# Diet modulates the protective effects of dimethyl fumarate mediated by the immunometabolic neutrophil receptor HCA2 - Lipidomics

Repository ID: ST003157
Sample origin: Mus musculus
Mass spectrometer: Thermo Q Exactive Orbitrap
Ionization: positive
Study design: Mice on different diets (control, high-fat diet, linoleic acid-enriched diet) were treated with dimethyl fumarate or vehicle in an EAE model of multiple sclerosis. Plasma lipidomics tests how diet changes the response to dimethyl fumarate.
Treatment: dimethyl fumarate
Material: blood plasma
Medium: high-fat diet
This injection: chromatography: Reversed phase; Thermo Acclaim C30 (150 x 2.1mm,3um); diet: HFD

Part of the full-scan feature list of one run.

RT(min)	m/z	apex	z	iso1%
12.06	808.621	4.0e5	1	59
12.06	1050.563	3.5e5	1	39
12.06	972.548	3.4e5	1	75
12.06	793.622	3.3e5	-	-
12.06	853.566	3.2e5	-	-
12.06	1040.534	3.1e5	-	-
12.06	747.554	3.0e5	-	-
12.06	1492.874	2.7e5	3	145
12.06	1107.555	2.7e5	-	-
12.06	1566.180	2.0e5	-	-
12.10	883.668	5.3e5	1	51
12.10	824.553	5.1e5	-	-
12.10	824.537	4.2e5	-	-
12.10	862.573	4.0e5	1	75
12.10	931.578	3.9e5	1	47
12.15	861.684	1.4e6	1	50
12.15	563.465	5.7e5	1	48
12.15	827.665	5.6e5	1	52
12.15	804.591	1.9e5	-	-
12.19	794.571	6.4e6	1	50
12.19	653.551	1.4e6	1	44
12.19	634.541	1.1e6	-	-
12.19	617.515	5.1e5	1	49
12.19	599.504	4.4e5	1	42
12.19	1385.096	3.8e5	1	99
12.19	746.515	2.7e5	-	-
12.19	826.544	2.2e5	-	-
12.23	691.528	4.4e6	1	51
12.23	639.497	4.0e6	1	38
12.23	686.573	1.7e6	1	47
12.23	702.545	1.4e6	1	44
12.23	770.570	1.2e6	1	48
12.23	816.552	1.1e6	1	47
12.23	669.546	1.1e6	1	42
12.23	707.503	4.6e5	-	-
12.23	629.551	4.4e5	1	45
12.23	1438.131	4.0e5	-	-
12.23	906.522	3.9e5	1	54
12.23	651.536	3.5e5	-	-
12.23	724.527	3.4e5	-	-
12.23	655.470	2.9e5	-	-
12.23	792.553	2.7e5	1	57
12.27	778.576	7.3e6	1	47
12.27	637.556	1.7e6	1	55
12.27	800.559	1.4e6	1	51
12.27	589.481	1.0e6	1	35
12.27	822.542	9.9e5	-	-
12.27	1411.112	7.1e5	1	87
12.27	1477.123	4.2e5	1	85
12.27	853.606	3.5e5	-	-
12.27	1490.127	2.4e5	-	-
12.27	858.563	2.3e5	-	-
12.27	549.488	2.1e5	-	-
12.32	660.557	8.5e6	1	44
12.32	643.530	3.7e6	1	47
12.32	958.690	2.6e6	1	59
12.32	681.486	2.4e6	1	47
12.32	625.520	2.2e6	1	50
12.32	844.619	1.7e6	1	52
12.32	1308.035	1.5e6	1	89
12.32	339.289	6.8e5	-	-
12.32	589.556	6.2e5	1	44
12.32	980.672	3.9e5	-	-
12.32	1451.107	3.7e5	1	103
12.32	741.545	3.2e5	-	-
12.32	1475.109	1.8e5	-	-
12.38	822.637	8.7e6	1	55
12.38	770.606	6.9e6	1	48
12.38	1465.122	1.5e6	1	90
12.38	1461.128	1.1e6	1	96
12.38	792.589	9.9e5	1	47
12.38	728.560	4.3e5	-	-
12.38	679.431	3.5e5	-	-
12.38	891.665	3.0e5	-	-
12.38	361.273	2.3e5	-	-
12.38	393.297	2.1e5	-	-
12.38	703.577	1.9e5	-	-
12.42	984.706	4.2e6	1	71
12.42	774.542	3.8e6	1	46
12.42	611.540	2.2e6	1	40
12.42	1464.895	1.4e6	1	81
12.42	1503.136	1.3e6	1	104
12.42	1590.183	1.1e6	1	88
12.42	1552.170	1.0e6	1	66
12.42	2235.465	1.0e6	-	-
12.42	838.716	8.2e5	-	-
12.42	1279.824	6.0e5	-	-
12.42	1006.688	6.0e5	-	-
12.42	1548.170	5.3e5	-	-
12.42	1162.197	5.2e5	-	-
12.42	605.551	5.0e5	1	56
12.42	392.292	3.5e5	-	-
12.42	1520.860	3.1e5	1	77
12.42	1677.260	2.9e5	-	-
12.42	867.661	2.1e5	-	-
12.42	1564.166	1.8e5	1	72
12.49	850.630	2.2e6	1	58
12.49	1526.867	2.0e6	1	107
12.49	774.929	1.5e6	2	73
12.49	1527.370	1.1e6	2	192
12.49	876.588	8.5e5	1	59
12.49	1515.877	7.2e5	2	166
12.49	897.680	6.4e5	1	54
12.49	1174.735	6.4e5	1	56
12.49	1594.858	6.4e5	1	96
12.49	1634.145	6.3e5	1	104
12.49	1613.166	6.1e5	1	53
12.49	872.613	4.9e5	1	49
12.49	1660.230	4.8e5	1	138
12.49	1596.133	4.8e5	1	122
12.49	864.509	4.7e5	1	65
12.49	1574.153	4.6e5	-	-
12.49	801.542	4.5e5	-	-
12.49	1639.249	4.2e5	-	-
12.49	1175.238	4.2e5	2	85
12.49	801.697	4.0e5	-	-
12.49	1698.236	3.8e5	1	146
12.49	1656.230	3.4e5	1	141
12.49	1936.186	3.3e5	-	-
12.49	805.555	3.1e5	-	-
12.49	1618.211	3.0e5	-	-
12.49	1529.877	2.8e5	-	-
12.49	1172.737	2.7e5	2	125
12.49	896.679	2.6e5	-	-
12.49	859.665	2.6e5	-	-
12.49	954.578	2.3e5	-	-
12.49	796.721	2.2e5	-	-
12.49	942.616	2.2e5	1	92
12.49	855.670	2.1e5	-	-
12.49	1611.844	2.1e5	-	-
12.54	928.602	3.3e6	1	50
12.54	890.586	1.8e6	1	60
12.54	503.108	1.1e6	-	-
12.54	886.591	8.5e5	1	60
12.54	725.164	7.1e5	-	-
12.54	727.164	4.5e5	-	-
12.54	1193.740	4.3e5	2	160
12.54	704.558	3.9e5	-	-
12.54	958.573	3.7e5	1	61
12.54	932.499	3.7e5	-	-
12.54	907.576	3.5e5	-	-
12.54	945.592	3.2e5	-	-
12.54	888.645	2.4e5	-	-
12.58	996.591	4.9e5	1	64
12.58	1064.577	3.1e5	1	64
12.63	766.611	4.8e6	1	51
12.63	1180.732	2.0e5	2	130
12.68	848.652	9.2e6	1	55
12.68	807.635	7.9e6	1	51
12.68	863.632	1.9e6	-	-
12.68	870.635	1.9e6	1	60
12.68	761.922	1.6e6	2	79
12.68	875.623	6.4e5	1	44
12.68	1280.829	4.4e5	1	48
12.68	1585.829	2.8e5	1	70
12.68	1558.810	2.1e5	-	-
12.71	1500.851	2.3e6	1	99
12.71	934.690	1.5e6	1	55
12.71	1438.878	1.2e6	1	84
12.71	1501.355	1.0e6	2	223
12.71	1568.841	8.7e5	1	82
12.71	1489.862	7.5e5	2	168
12.71	884.614	5.6e5	1	68
12.71	1253.808	4.5e5	-	-
12.71	804.590	3.3e5	-	-
12.71	1883.665	3.2e5	-	-
12.71	1495.845	1.9e5	-	-
12.77	781.620	6.1e6	1	47
12.77	575.503	5.4e6	1	41
12.77	610.540	4.6e6	1	46
12.77	1377.090	3.2e6	1	87
12.77	804.626	1.2e6	1	49
12.77	920.555	8.0e5	-	-
12.77	631.470	7.8e5	-	-
12.77	1143.220	6.9e5	2	74
12.77	866.587	3.5e5	-	-
12.77	1885.173	2.6e5	-	-
12.82	794.602	7.5e6	1	46
12.82	820.620	7.1e6	1	57
12.82	852.570	4.0e6	1	43
12.82	960.706	1.8e6	1	54
12.82	842.603	1.3e6	1	52
12.82	869.561	7.0e5	-	-
12.82	1155.727	5.8e5	2	106
12.82	1547.170	5.1e5	-	-
12.82	1400.143	4.6e5	1	117
12.82	725.510	4.5e5	-	-
12.82	842.540	4.0e5	-	-
12.82	798.091	3.2e5	-	-
12.82	734.606	2.5e5	-	-
12.87	1403.104	6.2e6	1	92
12.87	728.559	5.6e6	1	49
12.87	613.555	2.9e6	1	43
12.87	716.595	2.1e6	1	48
12.87	1516.166	1.6e6	1	75
12.87	797.588	1.2e6	-	-
12.87	796.584	1.1e6	-	-
12.87	776.555	1.0e6	1	65
12.87	337.273	7.7e5	-	-
12.87	1525.196	5.9e5	-	-
12.87	1413.124	4.7e5	-	-
12.87	937.549	2.1e5	-	-
12.92	754.575	9.6e6	1	46
12.92	1550.208	5.0e6	1	73
12.92	788.557	4.3e6	1	60
12.92	826.571	3.7e6	1	45
12.92	1452.172	3.7e6	-	-
12.92	1572.191	3.3e6	1	76
12.92	619.529	2.2e6	-	-
12.92	872.613	1.7e6	1	55
12.92	1542.182	1.6e6	1	114
12.92	1595.250	1.4e6	1	76
12.92	788.519	1.4e6	1	56
12.92	788.498	1.1e6	-	-
12.92	847.666	1.0e6	-	-
12.92	1582.214	9.1e5	1	81
12.92	1564.166	8.6e5	-	-
12.92	1560.225	8.4e5	-	-
12.92	339.289	7.7e5	-	-
12.92	752.528	7.7e5	-	-
12.92	751.525	7.6e5	-	-
12.92	1569.225	7.3e5	1	58
12.92	1202.926	7.3e5	2	102
12.92	1588.231	6.6e5	-	-
12.92	1191.395	6.6e5	2	146
12.92	1625.225	5.6e5	1	147
12.92	1562.233	4.4e5	-	-
12.92	1648.223	4.0e5	1	92
12.92	1254.811	3.3e5	-	-
12.97	1600.285	7.5e6	-	-
12.97	1599.289	4.5e6	-	-
12.97	826.631	4.2e6	1	48
12.97	1215.931	3.5e6	2	133
12.97	1204.401	2.2e6	2	165
12.97	1666.194	2.1e6	1	94
12.97	1610.232	2.0e6	1	85
12.97	1610.740	1.6e6	2	102
12.97	1249.925	1.6e6	2	112
12.97	990.704	1.0e6	1	70
12.97	1238.399	7.8e5	2	159
12.97	1599.713	7.3e5	-	-
12.97	1272.892	6.6e5	-	-
12.97	874.668	6.4e5	1	64
12.97	799.609	6.0e5	2	108
12.97	1318.409	5.6e5	-	-
12.97	1258.921	5.3e5	-	-
12.97	1652.229	5.1e5	-	-
12.97	1605.241	3.7e5	-	-
12.97	1645.736	3.7e5	-	-
12.97	1218.428	3.6e5	-	-
13.03	1644.317	3.1e6	1	116
13.03	1689.248	2.2e6	1	95
13.03	1227.456	1.8e6	2	154
13.03	822.124	1.8e6	1	62
13.03	849.622	1.6e6	-	-
13.03	811.748	1.4e6	1	68
13.03	811.100	1.3e6	-	-
13.03	1261.451	1.2e6	2	153
13.03	969.626	1.2e6	1	71
13.03	1284.420	1.1e6	-	-
13.03	1239.481	9.0e5	-	-
13.03	1284.916	7.7e5	-	-
13.03	1245.914	5.4e5	-	-
13.03	834.601	5.4e5	-	-
13.03	848.614	5.2e5	-	-
13.03	891.607	4.4e5	-	-
13.03	960.594	4.1e5	-	-
13.03	811.135	3.9e5	-	-
13.03	1653.254	3.7e5	-	-
13.08	901.638	5.2e6	1	59
13.08	946.573	2.0e6	1	50
13.08	895.577	1.5e6	1	54
13.08	892.603	1.1e6	1	64
13.08	868.555	8.2e5	-	-
13.08	1037.612	7.1e5	-	-
13.08	660.559	4.7e5	-	-
13.08	870.561	4.3e5	-	-
13.08	894.568	3.3e5	-	-
13.08	983.644	2.3e5	-	-
13.13	864.648	1.0e7	1	56
13.13	742.611	1.6e6	1	53
13.13	1014.563	1.0e6	1	43
13.13	1082.548	5.8e5	-	-
13.13	665.513	5.4e5	1	44
13.13	918.626	5.2e5	1	56
13.13	1105.606	4.3e5	-	-
13.13	963.566	2.8e5	-	-
13.13	1150.535	2.5e5	-	-
13.13	830.569	2.4e5	-	-
13.13	936.544	2.4e5	-	-
13.18	686.573	2.1e6	1	45
13.18	886.630	1.8e6	1	50
13.18	984.706	1.3e6	1	62
13.18	1479.136	1.1e6	1	106
13.18	669.546	8.5e5	1	55
13.18	651.536	4.9e5	-	-
13.18	764.641	3.7e5	-	-
13.18	954.617	3.3e5	1	75
13.18	803.664	2.9e5	-	-
13.18	898.688	2.7e5	-	-
13.18	1006.689	1.9e5	-	-
13.23	691.528	5.0e6	1	50
13.23	1482.905	1.6e6	1	98
13.23	1504.887	1.0e6	1	88
13.23	929.733	8.7e5	1	65
13.23	1499.932	8.2e5	1	80
13.23	734.606	6.8e5	1	42
13.23	1189.792	6.8e5	1	64
13.23	1167.811	5.5e5	1	64
13.23	707.501	5.2e5	1	44
13.23	627.537	1.9e5	-	-
13.27	730.576	4.3e6	1	51
13.27	904.602	2.4e6	1	51
13.27	589.556	1.8e6	1	41
13.27	752.558	1.0e6	1	48
13.27	774.540	5.4e5	1	45
13.27	921.594	3.5e5	1	56
13.27	876.581	2.5e5	-	-
13.27	663.576	2.2e5	-	-
13.31	860.614	9.7e6	1	50
13.31	778.577	6.5e6	1	51
13.31	844.619	3.8e6	1	43
13.31	698.256	2.4e6	1	60
13.31	778.618	2.3e6	1	40
13.31	1398.148	2.2e6	1	87
13.31	875.623	2.1e6	1	54
13.31	928.602	1.4e6	1	48
13.31	1395.187	1.4e6	1	110
13.31	1424.164	1.3e6	1	87
13.31	800.558	1.2e6	1	47
13.31	738.625	8.8e5	1	44
13.31	756.636	7.6e5	1	42
13.31	943.612	7.1e5	1	46
13.31	637.557	6.6e5	-	-
13.31	1421.205	6.6e5	1	88
13.31	1448.165	6.5e5	1	72
13.31	1010.722	5.8e5	1	62
13.31	972.591	5.3e5	1	52
13.31	1011.599	4.7e5	1	49
13.31	912.605	3.3e5	1	54
13.31	969.713	3.0e5	-	-
13.31	781.559	2.8e5	-	-
13.31	996.591	2.7e5	1	57
13.31	772.588	2.7e5	-	-
13.31	890.528	2.7e5	-	-
13.31	1079.588	2.7e5	1	66
13.31	1229.063	2.5e5	-	-
13.31	889.640	2.5e5	-	-
13.31	1567.187	2.4e5	-	-
13.31	865.594	2.3e5	1	61
13.31	756.555	2.1e5	-	-
13.31	958.513	2.1e5	-	-
13.31	853.590	2.0e5	-	-
13.31	1373.139	2.0e5	-	-
13.31	945.591	2.0e5	-	-
13.31	900.572	1.8e5	-	-
13.36	605.585	6.0e6	1	39
13.36	609.535	3.7e6	-	-
13.36	1197.086	2.1e6	-	-
13.36	626.514	1.8e6	1	38
13.36	569.541	8.0e5	-	-
13.36	346.333	7.9e5	-	-
13.36	678.528	6.5e5	1	41
13.36	299.258	6.4e5	-	-
13.36	604.579	4.4e5	-	-
13.36	760.623	4.0e5	1	64
13.41	798.638	2.3e6	1	46
13.41	746.571	2.2e6	1	43
13.41	780.629	1.4e6	-	-
13.41	605.552	9.2e5	1	41
13.41	768.554	5.8e5	1	45
13.41	900.685	5.0e5	1	51
13.41	837.682	4.4e5	-	-
13.41	790.538	3.4e5	1	51
13.41	1255.079	2.0e5	-	-
13.46	667.529	1.6e6	1	42
13.46	890.666	1.3e6	1	55
13.46	1487.934	3.3e5	1	72
13.46	662.574	3.0e5	-	-
13.46	912.648	2.2e5	1	46
13.46	666.581	2.0e5	-	-
13.49	824.652	5.1e6	1	50
13.49	942.697	1.3e6	1	61
13.49	1470.908	6.5e5	1	91
13.49	641.588	5.2e5	1	50
13.49	1492.890	4.7e5	1	73
13.49	1458.908	3.5e5	1	83
13.49	1475.935	2.5e5	1	79
13.49	1480.889	2.4e5	1	79
13.49	792.592	2.3e5	1	46
13.49	964.680	2.2e5	1	67
13.51	830.650	5.8e6	1	52
13.51	790.658	1.6e6	1	61
13.51	808.670	1.2e6	1	58
13.51	628.604	8.7e5	1	47
13.51	1337.871	3.5e5	1	70
13.51	1496.924	2.9e5	1	85
13.51	1359.852	2.6e5	1	74
13.51	1518.905	1.9e5	1	94
13.59	553.461	4.6e5	1	42
